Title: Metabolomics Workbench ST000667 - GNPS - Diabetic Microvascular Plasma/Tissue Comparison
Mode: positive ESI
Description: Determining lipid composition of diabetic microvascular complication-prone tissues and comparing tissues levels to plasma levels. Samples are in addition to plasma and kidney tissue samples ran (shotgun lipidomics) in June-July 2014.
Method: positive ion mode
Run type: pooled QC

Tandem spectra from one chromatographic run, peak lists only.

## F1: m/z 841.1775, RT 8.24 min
S, > 20 %: m/z 837.6743,815.6921,778.6020,184.0699
M, 5–20 %: m/z 822.6825,654.5942,824.6794,815.7315,778.5739,699.6267,683.5895,654.6198,642.6113,657.6428
W, ≤ 5 %: m/z 562.4234

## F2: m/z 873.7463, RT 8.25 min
S, > 20 %: m/z 815.6931,184.0730
M, 5–20 %: m/z 688.6268,185.0759,838.6957,186.0773,870.6812,856.7065

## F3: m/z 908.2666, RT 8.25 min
S, > 20 %: m/z 908.2647,355.0695,371.0962,445.1219
M, 5–20 %: m/z 429.0865,341.0157,281.0490,873.6734
W, ≤ 5 %: m/z 866.6495,266.9954,297.0872,359.0249,849.7095,829.7004,519.1290,285.0079,184.0736,905.2962

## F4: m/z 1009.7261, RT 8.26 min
S, > 20 %: m/z 815.6921,1009.7177
M, 5–20 %: m/z 184.0722

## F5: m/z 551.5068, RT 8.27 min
S, > 20 %: m/z 551.5099,478.4214,422.3589,421.3586,477.4158,149.0595,150.0616
M, 5–20 %: m/z 107.0494,420.3581,167.0699,169.0751,151.0638,168.0730,163.1145,108.0535,477.3867,221.1792,534.4719

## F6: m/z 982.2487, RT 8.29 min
S, > 20 %: m/z 982.2495,371.1001,355.0690,445.1178
M, 5–20 %: m/z 429.0868,341.0169,281.0504,519.1337
W, ≤ 5 %: m/z 503.1028,297.0815,299.0607,266.9978,359.0264,223.0630,415.0349

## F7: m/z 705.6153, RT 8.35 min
S, > 20 %: m/z 600.5055,408.3182,407.3148,688.5534,406.3004
M, 5–20 %: m/z 410.3305,409.3334,405.2982,59.0633,599.4999,263.2353

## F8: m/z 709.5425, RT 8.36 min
S, > 20 %: m/z 709.5444
M, 5–20 %: m/z 409.3328,692.4738,407.3206,621.4880
W, ≤ 5 %: m/z 59.0615

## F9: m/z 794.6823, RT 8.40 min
S, > 20 %: m/z 794.6794
M, 5–20 %: m/z 264.2678,614.6191,632.6296
W, ≤ 5 %: m/z 616.6341,282.2782,602.6179,252.2677,792.1291,368.3871

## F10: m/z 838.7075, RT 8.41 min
S, > 20 %: m/z 820.6965,838.7032,658.6453
M, 5–20 %: m/z 264.2675,640.6320,676.6553

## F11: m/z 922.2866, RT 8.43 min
S, > 20 %: m/z 922.2837,184.0724,870.6854,371.1000
M, 5–20 %: m/z 355.0672,445.1190,429.0883,794.6698,341.0175,632.6386,281.0504
W, ≤ 5 %: m/z 185.0742,870.7255,266.9958,632.6135,614.6193,503.1069,185.0919

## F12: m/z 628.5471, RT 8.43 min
S, > 20 %: m/z 355.2836,628.5416,551.5043,523.4725
M, 5–20 %: m/z 383.3162,371.0977,355.0646
W, ≤ 5 %: m/z 239.2395

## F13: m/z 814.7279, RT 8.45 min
S, > 20 %: m/z 796.6879,634.6368
M, 5–20 %: m/z 264.2683,616.6249,633.6326,265.2717,652.6475
W, ≤ 5 %: m/z 632.6271

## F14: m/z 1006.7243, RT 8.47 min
S, > 20 %: m/z 1006.7184,794.6842,195.0355
M, 5–20 %: m/z 632.6281,812.6832,638.4017
W, ≤ 5 %: m/z 812.7084,614.6212,948.7391,535.3016,843.5840,859.7078,989.7675,264.2684,865.7094,116.9680,902.6649,831.5826

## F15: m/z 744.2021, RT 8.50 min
S, > 20 %: m/z 744.2017
M, 5–20 %: m/z 281.0511,429.0868,503.1025,341.0171,355.0714
W, ≤ 5 %: m/z 299.0612,415.0354,359.0290,221.0828,628.5222,474.9990,326.9600,741.8516,266.9959,225.0381,147.0637,239.0956

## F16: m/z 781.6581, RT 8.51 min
S, > 20 %: m/z 781.6660,721.5215,661.5079
M, 5–20 %: m/z 321.2116,721.5862,721.5573,59.0639
W, ≤ 5 %: m/z 764.6196,577.5413,746.6701,699.5339

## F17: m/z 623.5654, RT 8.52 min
S, > 20 %: m/z 605.6050,264.2669,339.2858,265.2704,340.2941
M, 5–20 %: m/z 587.5905,604.6008,623.5698,605.5511,266.2857,283.2794,252.2685
W, ≤ 5 %: m/z 267.2877

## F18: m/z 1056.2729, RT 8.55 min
S, > 20 %: m/z 1056.2678
M, 5–20 %: m/z 355.0664,371.0998,445.1147,429.0838
W, ≤ 5 %: m/z 341.0165,281.0549,519.1442,503.1101,858.6785,359.0311,266.9963,373.0810,297.0787,223.0600,489.0459,299.0635,415.0445

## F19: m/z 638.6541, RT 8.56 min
S, > 20 %: m/z 638.6505,621.3097
M, 5–20 %: m/z 59.0631,603.5282,621.2903,565.2412
W, ≤ 5 %: m/z 489.4186,453.1227,339.2960,509.1700,603.5519,509.1875

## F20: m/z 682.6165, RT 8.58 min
S, > 20 %: m/z 577.5047,409.3210,408.3169,384.3185,385.3211,576.5061
M, 5–20 %: m/z 407.3141,383.3138,382.3022,411.3341,410.3338,575.5045

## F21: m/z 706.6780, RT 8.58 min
S, > 20 %: m/z 573.4846,435.3447,409.3304,706.6757
M, 5–20 %: m/z 601.5177,407.3129,59.0631,689.5670,263.2370
W, ≤ 5 %: m/z 630.6130

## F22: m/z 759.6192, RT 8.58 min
S, > 20 %: m/z 504.1045,281.0509,282.0509,430.0878,341.0172,503.1022,429.0869,342.0172,355.0688,416.0334,356.0694,415.0353,221.0835,299.0610
M, 5–20 %: m/z 300.0628,147.0657,222.0836,759.6094

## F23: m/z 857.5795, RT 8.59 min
S, > 20 %: m/z 195.0362,857.5813
M, 5–20 %: m/z 695.6691,677.6579
W, ≤ 5 %: m/z 678.6758,116.9674

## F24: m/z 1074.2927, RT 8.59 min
S, > 20 %: m/z 1074.2968
M, 5–20 %: m/z 371.1012,355.0679,429.0887,445.1237,341.0147,879.7187
W, ≤ 5 %: m/z 431.0881,357.0755,297.0875,1055.9204,447.1140,446.1154,266.9971,685.5149,503.1325,217.0214,429.1066

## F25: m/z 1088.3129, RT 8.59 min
S, > 20 %: m/z 1088.3208
M, 5–20 %: m/z 445.1177,355.0720,373.0942
W, ≤ 5 %: m/z 431.0822,1039.2500,429.1270,429.0928,341.0136,579.1147,372.1040,1039.2782,505.1129,446.1112,371.0797,357.0586,237.0782,59.0637

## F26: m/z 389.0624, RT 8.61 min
S, > 20 %: m/z 195.0361,116.9681
M, 5–20 %: m/z 371.0506,389.0634
W, ≤ 5 %: m/z 134.9779

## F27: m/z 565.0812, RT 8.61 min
S, > 20 %: m/z 371.0544,195.0362
M, 5–20 %: m/z 565.0786,329.0079,310.9948
W, ≤ 5 %: m/z 353.0307

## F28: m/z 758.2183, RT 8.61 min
S, > 20 %: m/z 758.2137,503.1039,281.0502,429.0868,341.0171,355.0693,415.0349
M, 5–20 %: m/z 299.0610,221.0843,359.0268,326.9652,147.0656,207.0324,295.1018
W, ≤ 5 %: m/z 149.0446,266.9989,755.7767,741.1882

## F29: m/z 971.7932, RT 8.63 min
S, > 20 %: m/z 872.7050,894.6828,971.7966
M, 5–20 %: m/z 184.0723,911.6514,887.6867
W, ≤ 5 %: m/z 874.7177

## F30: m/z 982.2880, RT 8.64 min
S, > 20 %: m/z 371.1005,355.0702,923.7078,445.1173,429.0913,341.0177,898.6945,184.0737,281.0489,923.7501,898.7411,895.6986
M, 5–20 %: m/z 896.7015,894.6751,872.7272,297.0793,519.1154,266.9997

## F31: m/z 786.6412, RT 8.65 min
S, > 20 %: m/z 786.6304,395.3506
M, 5–20 %: m/z 645.6128,392.2920
W, ≤ 5 %: m/z 397.3638,339.2892,518.3599,390.2781,768.6149,601.5225,448.3490,294.3177

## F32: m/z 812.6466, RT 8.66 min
S, > 20 %: m/z 812.6452,794.6791,421.3623,632.6301
M, 5–20 %: m/z 671.6265,423.3822,264.2664,390.2756,627.5256,392.2864,614.6200
W, ≤ 5 %: m/z 650.6483,339.2925,341.3036,207.9994,546.3853,395.3401

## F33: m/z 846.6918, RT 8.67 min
S, > 20 %: m/z 846.6868
M, 5–20 %: m/z 184.0726,661.6046
W, ≤ 5 %: m/z 608.4700

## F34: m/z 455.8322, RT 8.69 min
S, > 20 %: m/z 321.2104,339.2209,455.8282
M, 5–20 %: m/z 407.3157,125.0002
W, ≤ 5 %: m/z 86.0991

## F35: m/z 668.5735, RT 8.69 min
S, > 20 %: m/z 668.5805,395.3100,549.4840,397.3262,563.4995,369.2963
M, 5–20 %: m/z 577.5109,650.6403,423.3428,632.6151,383.3053
W, ≤ 5 %: m/z 282.2816,369.3171,430.0930,651.5563,409.3452,383.3230,549.4417

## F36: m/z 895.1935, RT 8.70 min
S, > 20 %: m/z 835.6122,711.6201,689.6375
M, 5–20 %: m/z 895.1909,836.6160,146.9819,712.6234

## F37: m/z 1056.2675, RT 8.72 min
S, > 20 %: m/z 1056.2664,371.0998
M, 5–20 %: m/z 355.0689,445.1185,429.0866,341.0171
W, ≤ 5 %: m/z 281.0504,519.1364,503.1040,297.0820,266.9998,359.0302,223.0631,299.0620,415.0362

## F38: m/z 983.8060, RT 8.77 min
S, > 20 %: m/z 966.7812,983.7982,282.2795,308.2943,587.5345,925.7417
M, 5–20 %: m/z 561.5215,700.5264,280.2626,589.5509
W, ≤ 5 %: m/z 726.5386,894.7025

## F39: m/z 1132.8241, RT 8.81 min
S, > 20 %: m/z 1074.7820,371.1003,355.0692,1132.8313,445.1186
M, 5–20 %: m/z 356.0693,372.1023,429.0872,357.0674,373.0978,447.1175,446.1177,430.0868,341.0161,431.0856,281.0499,343.0147,342.0158

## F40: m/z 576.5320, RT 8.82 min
S, > 20 %: m/z 503.4409,576.5240,447.3879,149.0578,559.3625
M, 5–20 %: m/z 167.0690,107.0511,447.3620,219.1733

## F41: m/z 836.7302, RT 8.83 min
S, > 20 %: m/z 547.4674,801.6876,819.7007,573.4858
M, 5–20 %: m/z 521.4510,575.4955,519.4318,545.4506,651.5315,689.6370,549.4813,565.4725

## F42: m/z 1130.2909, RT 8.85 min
S, > 20 %: m/z 1130.2880
M, 5–20 %: m/z 371.0994,355.0693,445.1168,429.0866
W, ≤ 5 %: m/z 341.0178,519.1381,503.1058,281.0479,266.9971,359.0269,297.0819,299.0603,223.0631,1126.6255

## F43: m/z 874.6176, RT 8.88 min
S, > 20 %: m/z 689.6376
M, 5–20 %: m/z 184.0745

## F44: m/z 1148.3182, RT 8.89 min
S, > 20 %: m/z 1148.3140
M, 5–20 %: m/z 371.1007,445.1178,355.0694,429.0861
W, ≤ 5 %: m/z 341.0220,281.0498,1113.2866,503.1105,519.1285,431.0807,1050.9082,430.0998,359.0186,1088.2329

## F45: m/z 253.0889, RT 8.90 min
S, > 20 %: m/z 195.0360,116.9688,59.0635
M, 5–20 %: m/z 253.0899,134.9789

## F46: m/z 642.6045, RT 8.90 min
S, > 20 %: m/z 607.5605,341.3038,642.6037
W, ≤ 5 %: m/z 369.3354,313.2730

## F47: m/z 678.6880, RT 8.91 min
S, > 20 %: m/z 678.6823,629.5121,661.5992
M, 5–20 %: m/z 660.6725,59.0625,563.5273,643.5790
W, ≤ 5 %: m/z 109.1069,390.3158

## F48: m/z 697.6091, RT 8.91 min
S, > 20 %: m/z 697.5997,59.0638
M, 5–20 %: m/z 599.4956,577.5151,687.5551
W, ≤ 5 %: m/z 615.4896,405.2844,679.6263,687.5245,581.5171

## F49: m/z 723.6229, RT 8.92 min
S, > 20 %: m/z 723.6192,59.0634
M, 5–20 %: m/z 706.4971

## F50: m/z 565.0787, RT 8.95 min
S, > 20 %: m/z 371.0550,195.0361
M, 5–20 %: m/z 329.0071,565.0798,310.9967

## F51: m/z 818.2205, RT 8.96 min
S, > 20 %: m/z 818.2188,355.0691
M, 5–20 %: m/z 281.0494,429.0942,221.0838,503.1186,184.0733,577.1209,415.0335
W, ≤ 5 %: m/z 341.0199,359.0214,801.1675,400.9821,357.0772,299.0770

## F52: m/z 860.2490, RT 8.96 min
S, > 20 %: m/z 860.2383,842.7408,663.6475,680.6890,675.6243,184.0718,860.2579,662.6739,547.4747,563.4683,825.6799,573.4924
M, 5–20 %: m/z 223.1675,842.6888,195.0347,185.0779,59.0627,125.0015

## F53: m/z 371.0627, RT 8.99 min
S, > 20 %: m/z 195.0358,329.0083,116.9708,116.9659,268.9430
M, 5–20 %: m/z 310.9870,311.0007,353.0398,182.8446

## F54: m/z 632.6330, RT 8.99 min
S, > 20 %: m/z 632.6282,264.2680
M, 5–20 %: m/z 614.6166,282.2766
W, ≤ 5 %: m/z 252.2633,247.2307,368.3804

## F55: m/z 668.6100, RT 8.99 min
S, > 20 %: m/z 633.5770,668.6129,369.3323,339.2863
M, 5–20 %: m/z 397.3652,311.2532

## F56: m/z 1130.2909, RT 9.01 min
S, > 20 %: m/z 1130.2837,371.1001,445.1177,355.0688
M, 5–20 %: m/z 429.0870,341.0171,281.0503
W, ≤ 5 %: m/z 519.1359,503.1046,266.9985,297.0821,359.0254,299.0608

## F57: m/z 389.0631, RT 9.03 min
S, > 20 %: m/z 195.0364,116.9673
M, 5–20 %: m/z 371.0595
W, ≤ 5 %: m/z 389.0601

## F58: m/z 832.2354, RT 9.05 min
S, > 20 %: m/z 832.2337,355.0688,281.0508,429.0873,503.1054
M, 5–20 %: m/z 221.0841,415.0356,341.0174,577.1240,299.0610,815.2079,266.9990
W, ≤ 5 %: m/z 400.9828,295.1025,489.0522,326.9648,207.0320,147.0654

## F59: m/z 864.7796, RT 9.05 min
S, > 20 %: m/z 575.4993,829.7147,549.4855,847.7298,547.4691,573.4833
M, 5–20 %: m/z 591.4919,577.5073,593.5108,601.5162,576.5033
W, ≤ 5 %: m/z 565.4739,313.2738,551.4908,311.2558

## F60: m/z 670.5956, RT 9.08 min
S, > 20 %: m/z 670.5961,397.3307,551.4990
M, 5–20 %: m/z 565.5109,383.3162,579.5257
W, ≤ 5 %: m/z 411.3410,565.5402,239.2414
